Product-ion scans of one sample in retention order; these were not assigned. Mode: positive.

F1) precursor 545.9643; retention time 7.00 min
[112.021,0.33]
[116.025,0.10]
[143.064,1.00]
[152.002,0.16]
[153.998,0.13]
[161.041,0.08]
[170.952,0.09]
[184.979,0.07]
[187.979,0.61]
[188.983,0.10]
[189.977,0.41]
[191.967,0.21]
[373.923,0.08]
[403.915,0.08]
[436.962,0.08]
[449.083,0.15]
[543.974,0.28]
[545.972,0.43]

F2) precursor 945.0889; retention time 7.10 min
[188.051,0.10]
[202.066,0.06]
[206.995,0.11]
[390.109,0.10]
[447.068,0.77]
[448.065,0.27]
[449.065,0.61]
[450.064,0.19]
[451.062,0.13]
[452.061,0.06]
[483.045,1.00]
[484.044,0.38]
[485.043,0.88]
[486.039,0.29]
[487.045,0.17]
[489.028,0.09]
[537.261,0.08]
[942.438,0.08]

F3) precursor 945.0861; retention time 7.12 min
[206.996,0.07]
[210.994,0.06]
[219.091,0.05]
[426.089,0.07]
[447.067,1.00]
[448.076,0.27]
[449.064,0.36]
[450.063,0.13]
[451.057,0.11]
[459.479,0.06]
[483.042,0.55]
[483.152,0.07]
[484.045,0.16]
[485.040,0.58]
[485.257,0.07]
[486.043,0.16]
[487.034,0.27]
[488.030,0.09]

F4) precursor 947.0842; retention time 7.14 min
[241.076,0.05]
[370.855,0.06]
[389.110,0.08]
[425.089,0.07]
[447.068,0.81]
[448.068,0.30]
[449.064,0.65]
[450.067,0.16]
[451.057,0.19]
[483.045,0.41]
[483.109,0.07]
[484.042,0.13]
[485.042,1.00]
[486.044,0.15]
[487.040,0.22]
[488.031,0.12]
[489.008,0.06]
[489.045,0.09]

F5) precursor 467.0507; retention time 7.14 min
[134.096,1.00]
[143.025,0.18]
[145.023,0.18]
[146.030,0.11]
[179.007,0.12]
[180.004,0.15]
[181.000,0.36]
[182.996,0.36]
[188.050,0.26]
[208.995,0.21]
[210.991,0.14]
[219.095,0.99]
[220.098,0.26]
[221.089,0.27]
[244.973,0.22]
[246.969,0.46]
[247.967,0.12]
[465.061,0.16]

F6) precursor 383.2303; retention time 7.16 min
[131.086,0.05]
[132.085,0.09]
[143.079,0.08]
[160.082,0.06]
[167.106,0.08]
[184.112,0.06]
[199.031,0.08]
[199.098,0.08]
[205.816,0.08]
[208.070,0.06]
[224.078,0.06]
[236.165,0.08]
[240.107,0.05]
[296.297,0.08]
[339.194,0.06]
[350.164,0.08]
[353.166,0.12]
[383.235,1.00]

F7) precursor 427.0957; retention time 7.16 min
[113.011,0.14]
[115.054,0.08]
[134.095,0.37]
[173.037,0.24]
[175.033,0.09]
[188.054,0.17]
[209.012,1.00]
[211.011,0.55]
[212.015,0.12]
[213.008,0.10]
[217.053,0.11]
[218.062,0.17]
[219.056,0.24]
[219.094,0.48]
[254.170,0.07]
[259.166,0.08]
[318.946,0.08]
[358.098,0.08]

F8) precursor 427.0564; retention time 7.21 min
[132.060,0.13]
[134.051,0.10]
[134.098,0.38]
[145.040,0.11]
[173.038,0.16]
[175.038,0.11]
[206.999,0.11]
[209.012,1.00]
[211.009,0.62]
[212.010,0.12]
[213.008,0.11]
[217.056,0.34]
[219.053,0.13]
[219.095,0.29]
[220.100,0.11]
[236.124,0.11]
[252.083,0.11]
[381.149,0.08]

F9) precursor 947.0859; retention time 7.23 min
[188.055,0.05]
[389.107,0.05]
[447.068,1.00]
[448.070,0.28]
[449.064,0.71]
[450.064,0.25]
[451.062,0.19]
[483.046,0.43]
[484.046,0.15]
[485.041,0.65]
[486.045,0.21]
[487.039,0.24]

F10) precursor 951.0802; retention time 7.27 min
[206.993,0.09]
[219.092,0.10]
[241.076,0.07]
[447.070,0.36]
[448.070,0.19]
[449.066,0.60]
[450.065,0.21]
[451.060,0.32]
[483.048,0.34]
[484.042,0.27]
[485.042,1.00]
[486.045,0.34]
[487.035,0.81]
[488.039,0.25]
[489.040,0.15]
[490.055,0.09]
[493.099,0.08]
[788.238,0.07]

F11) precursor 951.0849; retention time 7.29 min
[242.082,0.08]
[325.224,0.08]
[389.110,0.09]
[447.064,0.70]
[448.066,0.16]
[449.064,0.90]
[450.065,0.36]
[451.061,0.40]
[452.056,0.09]
[483.042,0.32]
[484.045,0.14]
[485.040,1.00]
[485.108,0.10]
[486.044,0.42]
[487.037,0.84]
[488.042,0.12]
[489.031,0.22]
[749.516,0.09]

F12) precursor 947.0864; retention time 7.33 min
[219.096,0.05]
[389.106,0.06]
[447.066,0.83]
[448.071,0.16]
[449.064,0.59]
[450.067,0.16]
[451.061,0.18]
[483.044,0.87]
[484.045,0.22]
[485.040,1.00]
[486.045,0.24]
[487.040,0.39]
[488.038,0.10]

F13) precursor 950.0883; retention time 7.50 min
[219.095,0.06]
[389.101,0.04]
[447.066,0.41]
[448.069,0.20]
[449.064,0.70]
[450.066,0.21]
[451.062,0.15]
[452.066,0.05]
[483.040,0.23]
[484.047,0.14]
[485.040,1.00]
[486.039,0.36]
[487.037,0.42]
[488.041,0.11]
[489.035,0.09]

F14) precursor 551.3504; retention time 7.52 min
[99.041,0.05]
[100.085,0.06]
[143.063,0.06]
[159.062,0.04]
[169.128,0.06]
[188.053,0.04]
[191.976,0.04]
[199.107,0.05]
[203.154,0.04]
[291.150,0.05]
[346.700,0.05]
[379.916,0.05]
[416.788,0.06]
[521.278,0.05]
[531.371,0.06]
[547.956,0.06]
[548.969,0.04]
[551.353,1.00]

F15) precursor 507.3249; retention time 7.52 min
[105.068,0.12]
[131.087,0.06]
[134.092,0.10]
[188.057,0.11]
[203.155,0.18]
[204.156,0.12]
[215.162,0.05]
[227.128,0.06]
[269.196,0.09]
[290.114,0.09]
[395.661,0.06]
[419.256,0.06]
[464.103,0.06]
[502.319,0.08]
[503.823,0.05]
[504.330,0.13]
[504.836,0.16]
[507.331,1.00]

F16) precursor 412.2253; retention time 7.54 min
[117.068,0.23]
[122.972,0.24]
[134.095,0.49]
[140.051,0.23]
[153.045,0.29]
[181.041,0.27]
[183.037,0.45]
[188.053,0.86]
[189.024,0.28]
[191.019,0.43]
[219.096,0.45]
[252.994,0.23]
[254.992,0.86]
[255.993,0.23]
[256.989,0.26]
[366.244,0.24]
[410.072,0.21]
[412.229,1.00]

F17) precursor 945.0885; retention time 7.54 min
[427.082,0.04]
[447.067,1.00]
[448.071,0.20]
[449.065,0.53]
[450.065,0.13]
[451.064,0.12]
[483.045,0.95]
[484.047,0.26]
[485.041,0.83]
[486.043,0.23]
[487.038,0.26]
[488.041,0.06]

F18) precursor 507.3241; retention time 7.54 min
[105.068,0.05]
[113.034,0.04]
[186.129,0.05]
[188.063,0.04]
[203.154,0.16]
[204.157,0.09]
[208.016,0.06]
[219.089,0.04]
[360.241,0.04]
[421.222,0.04]
[421.500,0.06]
[422.238,0.08]
[482.357,0.04]
[504.331,0.16]
[504.827,0.08]
[505.094,0.05]
[505.331,0.04]
[507.329,1.00]

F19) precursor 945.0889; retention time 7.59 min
[447.068,1.00]
[448.072,0.23]
[449.065,0.65]
[450.069,0.18]
[451.060,0.17]
[483.045,0.99]
[484.047,0.24]
[485.042,0.93]
[486.044,0.19]
[487.039,0.29]

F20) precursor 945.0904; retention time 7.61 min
[389.105,0.05]
[447.068,1.00]
[448.070,0.23]
[449.064,0.65]
[450.066,0.12]
[451.061,0.13]
[483.043,0.64]
[484.048,0.17]
[485.041,0.75]
[486.041,0.13]
[487.037,0.21]
[488.043,0.04]

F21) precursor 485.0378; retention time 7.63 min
[133.085,0.09]
[134.094,0.18]
[138.087,0.11]
[143.024,0.10]
[178.999,0.16]
[188.053,0.27]
[189.058,0.12]
[268.132,0.12]
[291.229,0.08]
[353.138,0.08]
[359.200,0.10]
[447.067,0.76]
[448.071,0.22]
[449.065,1.00]
[450.067,0.17]
[451.060,0.14]
[483.042,0.39]
[485.040,0.60]

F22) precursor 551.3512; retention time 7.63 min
[142.062,0.02]
[143.060,0.02]
[145.100,0.03]
[156.076,0.02]
[180.048,0.03]
[186.092,0.03]
[187.088,0.02]
[188.059,0.04]
[199.092,0.03]
[203.152,0.02]
[272.086,0.02]
[303.143,0.02]
[319.173,0.03]
[370.254,0.03]
[407.197,0.03]
[465.252,0.03]
[466.252,0.04]
[551.355,1.00]

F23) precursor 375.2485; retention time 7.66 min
[93.066,0.07]
[105.072,0.07]
[107.089,0.07]
[125.049,0.08]
[133.118,0.07]
[134.095,0.07]
[143.088,0.07]
[145.101,0.06]
[152.056,0.11]
[153.073,0.08]
[166.065,0.12]
[188.058,0.06]
[267.805,0.07]
[318.885,0.08]
[342.224,0.07]
[345.245,0.06]
[373.137,0.11]
[375.251,1.00]

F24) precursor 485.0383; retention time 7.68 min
[134.095,0.14]
[143.027,0.09]
[177.109,0.14]
[181.002,0.08]
[188.053,0.23]
[203.151,0.13]
[206.998,0.09]
[208.989,0.10]
[247.200,0.16]
[354.131,0.08]
[425.081,0.12]
[447.067,1.00]
[448.066,0.16]
[449.063,0.68]
[450.063,0.33]
[451.058,0.26]
[483.037,0.34]
[485.042,0.62]

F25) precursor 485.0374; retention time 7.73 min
[105.069,0.10]
[134.096,0.09]
[143.026,0.13]
[144.030,0.08]
[179.004,0.13]
[180.998,0.12]
[188.052,0.37]
[189.052,0.09]
[206.997,0.09]
[232.105,0.07]
[359.203,0.09]
[447.066,1.00]
[448.067,0.19]
[449.065,0.59]
[450.066,0.13]
[451.059,0.13]
[483.043,0.30]
[485.041,0.41]

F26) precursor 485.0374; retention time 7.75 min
[105.069,0.10]
[121.064,0.13]
[134.097,0.23]
[179.000,0.18]
[180.993,0.15]
[188.053,0.58]
[189.054,0.17]
[202.064,0.16]
[203.152,0.11]
[241.073,0.12]
[359.204,0.14]
[447.066,1.00]
[448.071,0.31]
[449.062,0.88]
[450.069,0.30]
[451.055,0.14]
[483.043,0.43]
[485.041,0.50]

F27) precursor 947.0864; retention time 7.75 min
[389.107,0.09]
[391.106,0.05]
[425.088,0.05]
[447.068,0.83]
[448.069,0.26]
[449.065,0.79]
[450.068,0.21]
[451.061,0.21]
[452.065,0.06]
[483.043,0.91]
[484.046,0.27]
[485.041,1.00]
[486.045,0.25]
[487.038,0.50]
[488.042,0.08]
[489.033,0.04]

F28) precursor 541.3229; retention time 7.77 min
[91.059,0.04]
[105.067,0.08]
[107.086,0.13]
[129.075,0.06]
[135.104,0.05]
[145.099,0.05]
[188.047,0.05]
[189.093,0.05]
[203.156,0.19]
[204.163,0.09]
[243.120,0.05]
[249.138,0.14]
[284.034,0.05]
[485.055,0.05]
[509.023,0.05]
[521.251,0.05]
[539.288,0.07]
[541.327,1.00]

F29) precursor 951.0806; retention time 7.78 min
[391.103,0.06]
[447.066,0.39]
[448.070,0.20]
[449.064,0.82]
[450.066,0.19]
[451.062,0.30]
[452.062,0.05]
[483.040,0.28]
[484.047,0.14]
[485.041,1.00]
[486.043,0.39]
[487.039,0.64]
[488.041,0.22]
[489.036,0.18]

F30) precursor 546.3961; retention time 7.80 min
[111.122,0.11]
[165.086,0.16]
[203.154,0.12]
[209.119,0.08]
[219.101,0.08]
[221.133,0.09]
[247.204,0.23]
[335.254,0.11]
[403.230,0.16]
[404.240,0.15]
[485.024,0.13]
[529.373,0.49]
[530.379,0.26]
[531.358,0.15]
[543.331,0.16]
[544.317,0.08]
[544.414,0.11]
[546.399,1.00]

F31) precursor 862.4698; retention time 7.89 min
[135.020,0.09]
[188.058,0.05]
[294.152,0.12]
[359.158,0.08]
[381.125,0.09]
[403.270,0.10]
[404.301,0.13]
[412.164,0.06]
[483.030,0.09]
[484.184,0.06]
[505.336,0.05]
[593.274,0.09]
[594.290,0.07]
[708.341,0.23]
[709.341,0.12]
[711.333,0.06]
[728.304,0.09]
[862.477,1.00]

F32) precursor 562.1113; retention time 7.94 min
[105.069,0.06]
[152.988,0.07]
[154.984,0.05]
[188.053,0.30]
[192.047,0.95]
[193.049,0.10]
[194.048,0.06]
[244.079,0.05]
[246.064,0.05]
[261.080,0.07]
[308.054,0.06]
[344.027,1.00]
[345.031,0.17]
[346.024,0.72]
[347.027,0.12]
[348.023,0.06]
[377.069,0.07]
[562.116,0.20]

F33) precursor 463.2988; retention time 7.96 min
[134.095,0.64]
[143.025,0.20]
[144.033,0.10]
[145.022,0.16]
[171.020,0.09]
[179.002,0.38]
[180.998,0.31]
[181.095,0.10]
[188.049,0.15]
[206.997,0.23]
[208.004,0.09]
[208.994,0.29]
[219.094,1.00]
[220.100,0.09]
[221.089,0.10]
[242.975,0.20]
[244.970,0.57]
[463.301,0.95]

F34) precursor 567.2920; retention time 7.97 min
[188.051,0.29]
[192.046,0.55]
[193.047,0.13]
[268.192,0.14]
[272.075,0.10]
[293.172,0.14]
[346.025,1.00]
[347.028,0.33]
[348.022,0.29]
[349.025,0.13]
[401.255,0.10]
[421.242,0.21]
[422.241,0.17]
[479.235,0.19]
[564.109,0.14]
[565.112,0.11]
[565.368,0.25]
[567.296,0.96]

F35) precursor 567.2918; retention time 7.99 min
[116.048,0.08]
[188.055,0.26]
[192.048,0.15]
[313.278,0.08]
[346.020,0.26]
[347.025,0.22]
[348.017,0.22]
[350.010,0.07]
[421.242,0.14]
[435.268,0.08]
[465.220,0.10]
[480.247,0.07]
[494.270,0.07]
[495.274,0.10]
[564.103,0.18]
[565.109,0.11]
[565.362,0.15]
[567.297,1.00]

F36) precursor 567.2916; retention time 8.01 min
[99.014,0.06]
[134.092,0.07]
[188.056,0.07]
[192.049,0.09]
[293.178,0.06]
[310.048,0.07]
[346.025,0.13]
[347.028,0.08]
[421.234,0.10]
[422.245,0.09]
[435.252,0.06]
[479.237,0.11]
[491.202,0.05]
[494.261,0.08]
[495.270,0.08]
[539.245,0.06]
[565.374,0.11]
[567.295,1.00]

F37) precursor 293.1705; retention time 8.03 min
[99.048,0.12]
[105.070,0.05]
[181.045,0.09]
[291.117,0.08]
[291.150,0.05]
[293.172,1.00]

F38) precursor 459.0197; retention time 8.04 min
[127.030,0.07]
[132.057,0.17]
[134.097,0.17]
[143.025,0.11]
[148.988,0.14]
[171.019,0.10]
[179.002,0.32]
[180.998,0.20]
[188.050,0.11]
[206.996,0.26]
[208.995,0.12]
[211.002,0.08]
[217.055,0.22]
[219.053,0.18]
[219.096,0.18]
[242.974,1.00]
[244.971,0.46]
[246.964,0.11]

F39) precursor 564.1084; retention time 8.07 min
[188.052,0.26]
[192.047,0.58]
[194.065,0.16]
[293.172,0.57]
[344.026,1.00]
[346.019,0.92]
[407.224,0.18]
[421.236,0.32]
[422.247,0.17]
[457.219,0.17]
[466.236,0.17]
[479.241,0.57]
[494.264,0.43]
[507.255,0.21]
[561.396,0.22]
[562.350,0.18]
[562.394,0.24]
[564.116,0.30]

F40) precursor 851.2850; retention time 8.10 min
[140.054,0.23]
[143.064,0.33]
[153.046,0.12]
[166.072,0.12]
[220.122,0.12]
[307.042,0.15]
[472.295,0.17]
[644.292,0.14]
[671.261,0.12]
[674.261,0.14]
[778.338,0.18]
[813.318,0.22]
[814.321,0.14]
[815.305,0.50]
[816.314,0.16]
[817.310,0.12]
[849.292,0.60]
[851.291,1.00]

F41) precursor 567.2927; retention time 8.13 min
[134.095,0.02]
[188.051,0.04]
[192.046,0.05]
[344.026,0.02]
[346.025,0.07]
[348.029,0.03]
[393.203,0.03]
[407.221,0.03]
[421.239,0.09]
[422.245,0.09]
[476.254,0.03]
[479.239,0.09]
[480.245,0.06]
[494.269,0.09]
[495.268,0.06]
[538.256,0.03]
[565.372,0.09]
[567.296,1.00]

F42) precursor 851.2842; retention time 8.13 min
[112.022,0.15]
[140.055,0.18]
[143.062,0.21]
[554.351,0.13]
[639.229,0.15]
[643.266,0.12]
[671.264,0.13]
[674.245,0.20]
[741.364,0.17]
[742.355,0.17]
[743.360,0.18]
[777.333,0.15]
[778.339,0.12]
[813.315,0.44]
[815.315,0.45]
[817.313,0.13]
[849.293,0.51]
[851.285,1.00]

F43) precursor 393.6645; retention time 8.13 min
[105.071,0.09]
[134.095,0.18]
[140.053,0.12]
[159.114,0.10]
[166.069,0.13]
[170.873,0.09]
[188.052,1.00]
[189.055,0.18]
[191.181,0.08]
[219.094,0.31]
[222.102,0.11]
[311.194,0.09]
[337.998,0.09]
[360.122,0.09]
[360.233,0.13]
[372.247,0.09]
[376.685,0.09]
[393.666,0.22]

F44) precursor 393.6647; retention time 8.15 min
[105.071,0.10]
[111.026,0.09]
[121.101,0.09]
[131.083,0.06]
[134.097,0.28]
[140.051,0.15]
[149.023,0.06]
[150.023,0.05]
[157.104,0.09]
[173.032,0.16]
[188.054,1.00]
[189.056,0.18]
[197.137,0.07]
[219.091,0.18]
[261.174,0.06]
[293.203,0.08]
[391.185,0.06]
[393.667,0.10]

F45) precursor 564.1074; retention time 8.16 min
[188.052,0.27]
[192.049,0.68]
[193.049,0.22]
[219.088,0.20]
[344.027,1.00]
[346.023,0.81]
[347.029,0.32]
[348.022,0.20]
[421.240,0.64]
[422.254,0.30]
[423.243,0.19]
[435.253,0.17]
[476.261,0.20]
[479.245,0.31]
[494.269,0.68]
[495.268,0.30]
[562.117,0.25]
[564.111,0.30]

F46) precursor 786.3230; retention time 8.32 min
[134.096,0.24]
[140.051,0.18]
[188.053,0.45]
[219.094,0.13]
[383.204,0.10]
[496.288,0.28]
[497.293,0.10]
[500.245,0.16]
[501.236,0.10]
[532.264,0.50]
[533.268,0.15]
[534.265,0.29]
[714.373,0.21]
[715.371,0.12]
[750.348,0.16]
[751.351,0.19]
[752.347,0.09]
[786.329,1.00]

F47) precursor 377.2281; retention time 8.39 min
[105.073,0.10]
[108.043,0.07]
[109.100,0.05]
[112.026,0.06]
[131.089,0.05]
[140.053,0.17]
[166.067,0.05]
[173.027,0.10]
[185.130,0.06]
[188.053,0.25]
[189.057,0.05]
[201.118,0.07]
[219.093,0.07]
[242.100,0.07]
[374.252,0.08]
[374.345,0.07]
[375.257,0.11]
[377.229,1.00]

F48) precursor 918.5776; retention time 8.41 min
[125.099,0.14]
[139.059,0.23]
[203.150,0.31]
[205.154,0.15]
[210.135,0.16]
[218.118,0.16]
[243.147,0.16]
[374.221,0.21]
[375.242,0.17]
[493.331,0.20]
[494.836,0.17]
[546.138,0.16]
[604.792,0.15]
[620.062,0.18]
[677.981,0.16]
[916.545,0.30]
[916.569,0.22]
[918.578,1.00]

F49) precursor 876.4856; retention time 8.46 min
[134.093,0.02]
[166.080,0.02]
[213.155,0.02]
[331.150,0.01]
[359.135,0.02]
[412.168,0.02]
[444.195,0.02]
[466.182,0.02]
[486.184,0.01]
[550.225,0.02]
[593.279,0.13]
[594.277,0.07]
[595.274,0.04]
[722.357,0.09]
[723.357,0.07]
[724.348,0.03]
[874.563,0.02]
[876.489,1.00]

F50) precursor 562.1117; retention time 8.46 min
[105.067,0.07]
[164.048,0.07]
[166.089,0.07]
[173.037,0.07]
[188.054,0.33]
[192.047,0.46]
[193.049,0.12]
[194.045,0.14]
[244.081,0.08]
[280.045,0.07]
[328.006,0.07]
[344.025,1.00]
[345.032,0.24]
[346.023,0.65]
[347.026,0.18]
[367.221,0.11]
[560.260,0.08]
[562.114,0.26]

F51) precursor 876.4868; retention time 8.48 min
[184.081,0.01]
[261.168,0.01]
[400.133,0.02]
[412.163,0.04]
[444.192,0.03]
[466.174,0.03]
[484.197,0.04]
[572.289,0.02]
[593.277,0.16]
[594.279,0.07]
[595.275,0.04]
[611.290,0.03]
[722.355,0.10]
[723.361,0.05]
[724.359,0.03]
[837.282,0.01]
[854.775,0.01]
[876.491,1.00]

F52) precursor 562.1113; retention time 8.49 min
[134.100,0.07]
[159.072,0.06]
[188.053,0.19]
[192.047,0.56]
[193.050,0.07]
[210.075,0.06]
[251.132,0.06]
[285.195,0.06]
[301.119,0.06]
[344.027,1.00]
[345.027,0.12]
[346.025,0.47]
[347.027,0.09]
[439.248,0.06]
[494.340,0.06]
[552.570,0.06]
[559.258,0.06]
[562.109,0.19]

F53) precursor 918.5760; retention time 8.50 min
[172.074,0.26]
[203.152,0.77]
[204.150,0.30]
[225.164,0.28]
[256.187,0.18]
[325.124,0.26]
[389.235,0.27]
[406.244,0.25]
[452.057,0.32]
[493.320,0.40]
[582.082,0.23]
[618.029,0.31]
[618.070,0.33]
[619.049,0.26]
[916.364,0.33]
[916.559,1.00]
[918.567,0.94]

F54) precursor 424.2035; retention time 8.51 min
[112.022,1.00]
[113.023,0.11]
[130.082,0.10]
[134.096,0.08]
[140.052,0.28]
[143.063,0.92]
[152.051,0.08]
[154.018,0.44]
[156.013,0.40]
[178.063,0.08]
[179.077,0.09]
[182.066,0.13]
[209.015,0.08]
[219.095,0.09]
[371.228,0.10]
[388.229,0.13]
[408.161,0.08]
[411.329,0.09]

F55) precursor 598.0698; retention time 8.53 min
[122.976,0.21]
[188.053,0.51]
[192.048,0.51]
[193.049,0.17]
[246.058,0.13]
[250.042,0.23]
[278.038,0.18]
[279.046,0.12]
[306.035,0.15]
[342.010,0.18]
[344.010,0.13]
[377.988,1.00]
[378.990,0.27]
[379.985,0.95]
[380.989,0.25]
[381.981,0.33]
[596.076,0.36]
[598.072,0.45]

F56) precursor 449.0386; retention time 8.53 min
[105.070,0.08]
[118.076,0.08]
[119.074,0.12]
[134.096,0.60]
[135.097,0.10]
[166.069,0.16]
[173.028,0.13]
[180.085,0.08]
[188.052,1.00]
[189.054,0.14]
[190.048,0.09]
[204.161,0.11]
[219.096,0.75]
[220.100,0.10]
[441.783,0.19]
[442.289,0.14]
[447.044,0.23]
[449.034,0.14]

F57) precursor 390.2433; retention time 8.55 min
[134.096,0.34]
[140.052,0.14]
[145.099,0.06]
[154.067,0.06]
[173.029,0.17]
[178.068,0.07]
[179.077,0.06]
[186.034,0.06]
[188.053,1.00]
[189.057,0.17]
[190.052,0.05]
[219.096,0.25]
[340.206,0.07]
[356.203,0.06]
[372.234,0.09]
[373.236,0.07]
[388.235,0.09]
[390.247,0.23]

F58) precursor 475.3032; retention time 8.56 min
[105.070,0.08]
[133.102,0.09]
[134.094,0.08]
[146.105,0.05]
[147.117,0.12]
[155.070,0.06]
[161.134,0.06]
[171.042,0.05]
[185.135,0.05]
[188.054,0.07]
[221.118,0.05]
[227.176,0.05]
[256.175,0.05]
[283.169,0.05]
[315.195,0.30]
[347.221,1.00]
[348.225,0.27]
[473.346,0.06]

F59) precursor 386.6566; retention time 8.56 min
[97.012,0.10]
[119.088,0.09]
[134.094,0.27]
[136.025,0.11]
[140.055,0.11]
[178.068,0.34]
[179.073,0.13]
[188.052,1.00]
[190.047,0.09]
[217.096,0.09]
[218.101,0.19]
[228.155,0.10]
[238.048,0.09]
[355.191,0.12]
[356.208,0.21]
[370.222,0.14]
[372.225,0.12]
[386.657,0.28]

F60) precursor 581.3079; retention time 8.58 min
[188.054,0.04]
[244.077,0.05]
[421.241,0.07]
[422.241,0.05]
[431.728,0.04]
[451.254,0.04]
[476.266,0.04]
[477.233,0.03]
[479.244,0.06]
[493.256,0.10]
[494.266,0.17]
[495.278,0.05]
[508.257,0.04]
[552.277,0.06]
[553.281,0.13]
[554.277,0.09]
[555.290,0.05]
[581.312,1.00]

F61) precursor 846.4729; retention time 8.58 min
[112.022,0.33]
[143.062,0.83]
[275.999,0.25]
[307.047,0.80]
[336.183,0.24]
[374.247,0.28]
[423.237,0.24]
[489.266,0.43]
[643.260,0.33]
[671.264,0.39]
[672.266,0.38]
[692.352,0.23]
[777.339,0.76]
[778.346,0.27]
[779.338,0.41]
[813.313,1.00]
[814.321,0.26]
[846.484,0.93]

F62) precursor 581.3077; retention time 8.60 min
[145.101,0.03]
[188.054,0.03]
[272.073,0.03]
[420.230,0.05]
[421.238,0.13]
[422.243,0.09]
[476.259,0.04]
[479.247,0.03]
[493.259,0.06]
[494.263,0.17]
[496.263,0.04]
[507.273,0.04]
[508.247,0.05]
[512.152,0.03]
[553.276,0.17]
[554.285,0.03]
[579.236,0.03]
[581.312,1.00]

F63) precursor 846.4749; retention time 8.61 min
[140.051,0.50]
[143.062,0.59]
[154.018,0.27]
[234.106,0.27]
[307.043,0.25]
[472.290,0.19]
[643.256,0.19]
[671.257,0.23]
[672.266,0.29]
[673.254,0.17]
[705.373,0.23]
[741.364,0.40]
[777.335,1.00]
[778.345,0.27]
[813.313,0.62]
[814.315,0.21]
[815.310,0.57]
[846.477,0.43]

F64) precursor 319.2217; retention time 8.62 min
[161.129,0.07]
[278.231,0.07]
[317.204,0.08]
[319.224,1.00]

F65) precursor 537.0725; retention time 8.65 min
[135.096,0.07]
[188.052,1.00]
[189.053,0.14]
[190.049,0.11]
[227.017,0.09]
[287.060,0.09]
[294.170,0.07]
[316.992,0.07]
[348.023,0.08]
[361.126,0.07]
[369.191,0.07]
[380.193,0.07]
[425.699,0.07]
[457.252,0.07]
[490.814,0.07]
[513.281,0.07]
[535.070,0.22]
[537.073,0.21]

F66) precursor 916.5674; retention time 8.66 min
[169.175,0.42]
[203.158,1.00]
[204.163,0.46]
[219.094,0.52]
[251.186,0.61]
[306.185,0.38]
[371.319,0.56]
[422.245,0.36]
[448.340,0.75]
[493.328,0.50]
[579.186,0.54]
[622.084,0.52]
[667.357,0.60]
[789.991,0.56]
[916.567,0.55]

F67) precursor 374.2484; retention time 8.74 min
[71.931,0.08]
[91.055,0.09]
[99.023,0.06]
[105.069,0.12]
[119.088,0.08]
[134.100,0.12]
[139.045,0.07]
[140.046,0.05]
[180.083,0.13]
[188.050,0.23]
[234.124,0.09]
[252.177,0.08]
[276.182,0.08]
[322.147,0.08]
[340.250,0.08]
[361.206,0.08]
[372.197,0.08]
[374.252,1.00]

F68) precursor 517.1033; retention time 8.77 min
[131.961,0.09]
[134.096,0.08]
[137.040,0.08]
[167.063,0.07]
[184.116,0.08]
[188.053,1.00]
[188.946,0.09]
[189.056,0.22]
[203.152,0.08]
[219.094,0.12]
[229.100,0.08]
[280.154,0.08]
[374.256,0.09]
[499.239,0.08]
[502.825,0.10]
[503.211,0.08]
[515.107,0.26]
[517.100,0.26]

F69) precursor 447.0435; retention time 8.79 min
[105.067,0.05]
[112.019,0.07]
[119.070,0.06]
[130.128,0.05]
[134.096,0.45]
[135.099,0.08]
[143.062,0.07]
[173.029,0.14]
[185.035,0.04]
[186.035,0.06]
[188.052,1.00]
[189.051,0.11]
[219.094,0.66]
[220.097,0.11]
[221.091,0.05]
[370.246,0.05]
[444.126,0.05]
[447.047,0.15]

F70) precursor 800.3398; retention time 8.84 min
[134.096,0.30]
[140.052,0.24]
[157.100,0.10]
[188.054,0.09]
[219.094,0.29]
[275.109,0.12]
[397.220,0.09]
[433.195,0.12]
[510.302,0.24]
[511.305,0.11]
[546.280,0.62]
[547.283,0.17]
[548.279,0.18]
[764.368,1.00]
[765.369,0.47]
[766.367,0.36]
[767.360,0.15]
[800.345,0.78]

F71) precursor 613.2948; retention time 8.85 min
[109.100,0.05]
[134.097,0.15]
[161.051,0.05]
[188.058,0.05]
[215.152,0.07]
[219.096,0.11]
[252.129,0.05]
[261.171,0.07]
[290.167,0.05]
[319.225,1.00]
[320.226,0.19]
[321.236,0.05]
[395.736,0.05]
[417.873,0.05]
[511.179,0.06]
[538.778,0.05]
[596.880,0.06]
[611.304,0.05]

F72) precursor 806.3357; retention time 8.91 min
[134.097,0.27]
[140.052,0.25]
[185.133,0.15]
[199.146,0.14]
[219.092,0.22]
[510.306,0.22]
[546.280,0.19]
[547.280,0.22]
[548.276,0.44]
[549.279,0.30]
[764.367,0.30]
[765.367,0.28]
[766.365,0.76]
[767.368,0.49]
[768.365,0.27]
[802.342,0.67]
[803.345,1.00]
[804.340,0.77]

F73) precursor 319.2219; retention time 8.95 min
[164.108,0.04]
[286.215,0.04]
[319.225,1.00]

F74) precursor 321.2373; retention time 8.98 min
[263.119,0.05]
[275.214,0.05]
[280.719,0.06]
[285.185,0.06]
[319.223,0.35]
[321.239,1.00]

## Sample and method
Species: Cyanobacteria
Instrument: maXis
Preparation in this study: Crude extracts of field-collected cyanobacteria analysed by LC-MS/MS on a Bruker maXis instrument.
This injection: method: maXis LC-MS/MS; material: field-collected marine cyanobacteria crude extract
Data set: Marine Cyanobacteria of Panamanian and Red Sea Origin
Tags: cyanobacteria
